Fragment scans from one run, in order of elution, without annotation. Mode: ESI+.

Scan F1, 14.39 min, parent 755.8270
  137.062;48
  196.198;46
  233.229;38
  252.236;69
  402.178;35
  457.818;38
  458.318;46
  468.269;59
  503.319;69
  505.321;46
  699.002;48
  700.599;35
  711.476;38
  715.630;71
  721.447;35
  728.145;38
  738.577;54
  755.833;999

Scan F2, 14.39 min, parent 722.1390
  57.034;30
  220.181;47
  291.173;30
  447.289;31
  513.419;56
  552.374;48
  561.347;28
  575.557;47
  600.388;53
  612.814;30
  619.384;28
  662.341;45
  662.441;37
  687.406;53
  711.517;56
  722.147;999

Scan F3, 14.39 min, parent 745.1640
  175.142;894
  265.194;403
  276.178;333
  282.200;473
  329.195;368
  554.872;438
  563.377;403
  585.882;543
  586.382;351
  634.595;999
  643.589;351
  672.434;719
  675.610;368
  680.461;351
  705.328;806
  725.490;596

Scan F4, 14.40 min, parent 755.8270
  74.097;80
  99.078;69
  175.130;66
  239.029;69
  269.147;73
  383.097;99
  400.135;340
  433.128;77
  438.794;77
  448.313;88
  456.190;88
  505.090;69
  676.578;69
  697.626;84
  711.529;135
  713.580;73
  720.474;84
  727.516;88
  755.820;999

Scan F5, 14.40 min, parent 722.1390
  100.112;88
  157.121;73
  283.276;106
  313.196;70
  343.046;106
  356.030;73
  380.246;81
  395.390;106
  485.293;66
  505.328;88
  529.498;371
  607.905;110
  637.417;121
  688.968;88
  704.710;66
  705.578;77
  722.137;999

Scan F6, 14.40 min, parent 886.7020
  89.059;70
  153.130;114
  156.184;46
  161.120;48
  171.135;47
  171.141;87
  175.034;40
  181.162;44
  194.131;48
  252.135;38
  295.214;40
  295.241;54
  302.204;40
  313.237;120
  323.260;102
  325.270;40
  377.308;58
  446.299;50
  450.296;114
  461.735;48
  465.363;88
  469.785;46
  483.377;42
  484.376;42
  511.417;42
  529.411;50
  530.424;44
  559.433;56
  717.474;40
  726.485;40
  751.485;46
  800.636;106
  858.875;44
  886.700;999

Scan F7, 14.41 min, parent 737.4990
  133.087;52
  137.063;57
  151.092;55
  197.150;52
  233.176;57
  241.174;69
  244.166;63
  263.199;86
  307.219;52
  341.341;57
  418.249;66
  423.294;55
  436.345;57
  440.263;95
  491.310;63
  516.860;57
  547.360;55
  549.359;72
  580.364;55
  584.313;57
  619.053;72
  622.917;57
  633.416;55
  643.915;69
  675.383;146
  696.063;100
  709.474;132
  718.146;95
  737.496;999

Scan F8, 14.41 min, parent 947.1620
  85.100;380
  123.119;253
  147.099;366
  200.059;296
  349.266;309
  353.174;282
  356.279;282
  654.503;253
  706.502;267
  761.719;253
  769.401;999
  771.160;352
  788.516;366
  829.223;282
  867.804;282
  902.789;267

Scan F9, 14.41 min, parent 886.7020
  144.100;78
  153.128;555
  171.136;96
  171.146;313
  172.138;47
  172.148;47
  178.124;482
  183.168;63
  277.821;89
  313.251;122
  314.244;63
  323.259;313
  323.291;52
  330.225;68
  332.232;60
  341.264;52
  342.270;164
  342.287;96
  359.279;65
  469.365;63
  483.371;151
  497.401;55
  511.409;104
  535.479;70
  556.837;76
  628.427;193
  636.498;57
  653.523;128
  681.542;94
  770.692;55
  805.945;50
  823.682;89
  845.037;65
  863.561;50
  871.122;70
  886.699;999

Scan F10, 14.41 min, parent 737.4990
  74.093;39
  117.087;35
  175.129;46
  175.137;41
  186.122;33
  214.135;37
  283.292;37
  361.279;44
  375.363;33
  438.784;61
  495.216;35
  497.320;33
  508.457;48
  537.334;44
  544.450;44
  545.450;50
  590.065;35
  619.404;61
  636.341;37
  637.473;37
  643.552;79
  662.616;46
  693.537;35
  701.567;37
  719.472;35
  737.498;999

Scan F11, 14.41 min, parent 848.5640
  284.006;61
  299.083;55
  301.229;193
  371.104;141
  415.050;58
  445.097;70
  566.216;86
  605.870;89
  695.463;74
  722.642;74
  741.299;55
  744.523;61
  763.696;55
  765.624;119
  824.838;92
  830.636;92
  848.561;999

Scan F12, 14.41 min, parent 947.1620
  151.098;25
  298.246;40
  408.238;26
  521.495;35
  590.739;25
  591.438;30
  618.376;25
  694.319;32
  744.001;25
  873.595;26
  906.959;28
  947.156;999

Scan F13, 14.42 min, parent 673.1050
  117.088;315
  161.139;368
  165.090;302
  191.131;263
  206.130;315
  225.126;394
  227.208;368
  302.198;236
  362.300;315
  394.360;328
  401.898;289
  461.498;999
  489.338;250
  564.550;276
  589.538;250
  590.942;328
  592.949;263
  595.754;289
  651.406;460
  667.709;328
  668.167;263

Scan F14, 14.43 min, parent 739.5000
  57.073;244
  116.112;197
  179.112;181
  208.131;157
  285.165;150
  369.308;142
  410.706;205
  414.329;220
  415.318;205
  447.305;173
  467.410;181
  474.321;165
  481.335;142
  507.336;299
  590.741;157
  613.594;150
  631.565;370
  676.497;205
  698.478;142
  699.024;307
  735.486;205
  739.496;999

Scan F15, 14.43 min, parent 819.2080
  260.165;124
  357.079;114
  361.225;279
  383.193;124
  565.052;109
  573.212;93
  605.599;114
  644.506;326
  649.456;145
  672.061;93
  724.400;93
  757.491;124
  777.508;191
  803.994;103
  813.549;155
  819.204;999

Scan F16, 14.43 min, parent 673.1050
  117.086;253
  186.125;338
  207.133;281
  297.283;281
  298.753;478
  319.263;408
  335.275;844
  362.209;281
  414.291;338
  459.284;338
  499.305;591
  554.943;296
  592.820;999
  605.430;521
  607.012;366
  627.575;281

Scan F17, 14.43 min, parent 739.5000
  81.029;346
  121.101;692
  210.144;346
  210.153;346
  233.179;423
  315.113;346
  327.769;365
  360.245;384
  367.223;500
  373.239;500
  404.989;384
  464.898;442
  495.491;442
  496.832;749
  545.295;384
  546.375;423
  610.738;999
  622.423;346
  669.181;557
  693.410;423
  700.458;384
  722.617;384
  739.493;873

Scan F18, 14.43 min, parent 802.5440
  117.088;411
  174.131;411
  175.141;353
  179.118;411
  322.170;451
  337.199;470
  488.331;392
  518.380;411
  577.884;392
  593.406;548
  597.404;411
  617.429;411
  621.416;353
  628.614;353
  637.420;470
  668.454;999
  675.498;627
  677.432;353
  683.457;529
  714.470;509
  723.506;411
  765.359;392
  766.980;353

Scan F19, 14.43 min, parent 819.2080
  120.059;32
  232.127;39
  365.049;34
  381.351;34
  394.135;34
  453.309;30
  488.378;34
  496.015;35
  542.241;32
  564.064;47
  589.016;39
  646.852;34
  663.893;39
  667.417;39
  687.311;35
  700.671;57
  739.474;30
  792.184;64
  801.707;42
  819.208;999

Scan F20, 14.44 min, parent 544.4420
  127.036;599
  281.191;599
  333.161;599
  406.391;866
  446.401;599
  540.865;999

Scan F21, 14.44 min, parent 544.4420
  164.072;777
  174.035;999
  207.016;611
  269.088;694
  357.066;583
  370.970;583
  385.179;555
  422.435;694

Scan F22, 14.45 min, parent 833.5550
  74.094;409
  173.109;545
  227.197;431
  281.049;409
  283.194;500
  355.075;863
  359.223;522
  416.249;545
  506.306;522
  599.512;522
  609.393;454
  621.399;454
  679.457;409
  689.628;409
  723.424;568
  731.029;999
  793.728;954
  794.043;931

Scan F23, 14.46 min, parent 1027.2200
  507.260;147
  633.031;161
  673.219;133
  767.911;999
  770.359;245
  806.182;147
  893.188;133
  928.702;175
  965.617;133

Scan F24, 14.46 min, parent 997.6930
  138.135;23
  650.518;24
  654.206;34
  659.510;23
  666.461;23
  720.805;32
  723.403;27
  741.709;30
  747.488;127
  780.853;35
  782.935;38
  916.946;47
  936.569;23
  979.505;27
  983.020;49
  989.237;27
  990.546;24
  997.692;999

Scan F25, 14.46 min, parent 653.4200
  175.128;191
  196.138;273
  266.194;182
  349.190;182
  430.657;164
  561.355;227
  579.301;200
  600.376;164
  611.467;336
  613.601;200
  653.412;999

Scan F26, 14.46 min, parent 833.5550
  101.098;112
  333.053;76
  356.074;82
  357.068;243
  566.672;82
  579.223;59
  614.116;85
  653.771;59
  688.453;92
  691.616;102
  752.976;79
  760.582;89
  787.227;59
  787.974;59
  788.700;105
  792.990;59
  825.340;66
  833.555;999

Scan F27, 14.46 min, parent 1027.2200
  112.114;710
  299.973;999
  517.600;500
  756.347;657
  794.667;684
  821.571;762
  824.505;526
  857.706;736
  897.711;605
  1008.106;526

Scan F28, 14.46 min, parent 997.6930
  107.972;559
  157.124;559
  239.162;356
  297.191;525
  426.284;339
  429.088;406
  451.215;576
  454.249;999
  629.907;339
  662.913;322
  823.988;508
  842.070;643
  848.903;457
  870.260;322
  891.026;339
  915.917;305
  954.178;372

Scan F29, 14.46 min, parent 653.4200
  87.044;137
  131.105;53
  135.118;59
  196.133;53
  358.064;53
  360.720;70
  384.253;53
  411.349;62
  417.768;53
  489.313;84
  552.333;67
  561.563;59
  562.376;62
  598.381;81
  608.364;50
  618.417;56
  629.755;67
  653.429;999

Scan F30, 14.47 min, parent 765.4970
  115.077;33
  122.106;34
  179.118;31
  270.198;62
  283.255;31
  283.267;118
  291.190;51
  321.039;29
  385.178;29
  441.284;36
  456.400;49
  496.825;33
  499.833;29
  526.192;36
  563.362;33
  577.522;42
  596.317;41
  609.468;29
  725.497;29
  725.545;29
  726.256;42
  752.998;41
  765.506;999

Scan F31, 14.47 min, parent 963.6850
  175.151;31
  206.198;17
  250.903;19
  304.966;18
  349.264;55
  545.471;19
  679.485;17
  689.481;19
  733.598;19
  770.864;19
  854.516;17
  880.614;17
  881.969;36
  922.976;19
  936.230;21
  946.156;19
  952.860;29
  959.580;25
  963.676;999

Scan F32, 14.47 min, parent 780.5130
  99.082;44
  153.130;40
  239.151;44
  244.174;51
  280.266;42
  305.169;40
  350.269;77
  371.167;42
  374.160;112
  447.126;46
  505.129;55
  521.492;55
  631.249;66
  634.078;44
  641.430;46
  673.440;40
  679.621;82
  711.481;49
  726.644;40
  734.445;40
  742.022;51
  744.557;44
  751.161;46
  756.135;40
  767.309;55
  780.512;999

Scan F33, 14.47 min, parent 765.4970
  103.076;44
  221.156;76
  255.229;46
  283.251;53
  283.275;46
  430.787;42
  479.390;46
  516.957;42
  605.091;46
  681.292;314
  719.595;42
  720.470;46
  737.517;42
  750.172;42
  765.504;999

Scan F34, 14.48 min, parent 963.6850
  157.101;23
  238.189;25
  291.310;28
  294.187;22
  302.068;27
  327.087;31
  362.851;20
  451.342;23
  473.315;25
  490.192;37
  671.918;31
  692.468;20
  771.269;26
  807.572;23
  811.625;22
  879.573;27
  882.923;28
  922.962;28
  947.713;28
  963.687;999

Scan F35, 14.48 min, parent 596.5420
  123.119;42
  150.062;42
  163.147;81
  217.156;69
  219.222;127
  254.249;51
  265.201;42
  266.292;44
  284.273;42
  284.296;265
  294.268;44
  296.197;58
  296.263;69
  302.304;46
  319.031;46
  333.162;49
  340.291;55
  560.553;46
  561.581;102
  578.516;49
  578.552;999
  579.551;95
  579.571;60

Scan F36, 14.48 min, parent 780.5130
  211.119;254
  249.071;66
  278.139;90
  367.204;70
  534.381;63
  563.452;73
  638.788;70
  679.443;63
  698.943;77
  715.742;143
  715.977;94
  717.456;77
  719.492;73
  727.948;66
  731.467;125
  753.765;66
  754.492;90
  780.506;999

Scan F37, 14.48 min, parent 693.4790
  175.131;78
  239.166;136
  247.237;70
  290.225;97
  304.952;128
  305.113;74
  327.242;167
  327.256;78
  333.034;70
  373.455;70
  409.767;78
  459.418;89
  521.454;93
  527.393;198
  528.397;163
  549.381;999
  550.370;74
  550.393;101
  608.409;187
  608.646;82
  628.191;132
  636.401;89
  638.021;82

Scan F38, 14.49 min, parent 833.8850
  117.089;37
  157.094;37
  236.142;37
  284.043;56
  300.063;48
  357.087;45
  429.106;50
  531.312;37
  590.077;41
  662.444;35
  665.468;33
  677.664;41
  680.475;102
  701.933;50
  738.508;35
  772.590;39
  780.500;35
  793.617;47
  833.880;999

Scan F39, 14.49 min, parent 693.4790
  233.181;42
  237.992;21
  240.147;17
  255.240;30
  281.178;20
  298.238;22
  327.204;23
  327.242;17
  327.263;88
  328.258;20
  347.237;19
  391.917;21
  403.395;20
  522.418;17
  527.398;40
  549.365;21
  549.388;18
  582.140;20
  590.399;27
  595.355;18
  609.435;17
  615.608;17
  649.556;45
  658.626;16
  666.135;18
  693.485;999

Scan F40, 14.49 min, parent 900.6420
  91.040;227
  115.081;329
  117.098;465
  157.124;227
  197.117;307
  233.178;261
  289.831;238
  309.145;999
  384.918;284
  433.970;329
  459.046;307
  481.352;250
  492.825;227
  545.455;204
  563.382;216
  601.291;261
  620.447;204
  705.568;227
  721.511;238
  726.487;352
  824.215;375
  852.564;227
  859.486;307
  868.053;250
  872.493;204
  881.765;227
  900.642;409

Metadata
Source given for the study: cover crops
Preparation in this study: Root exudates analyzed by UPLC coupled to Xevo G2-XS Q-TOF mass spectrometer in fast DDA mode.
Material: root exudate
Dataset: CoverCrop RootExudates LCMS/MS DDA
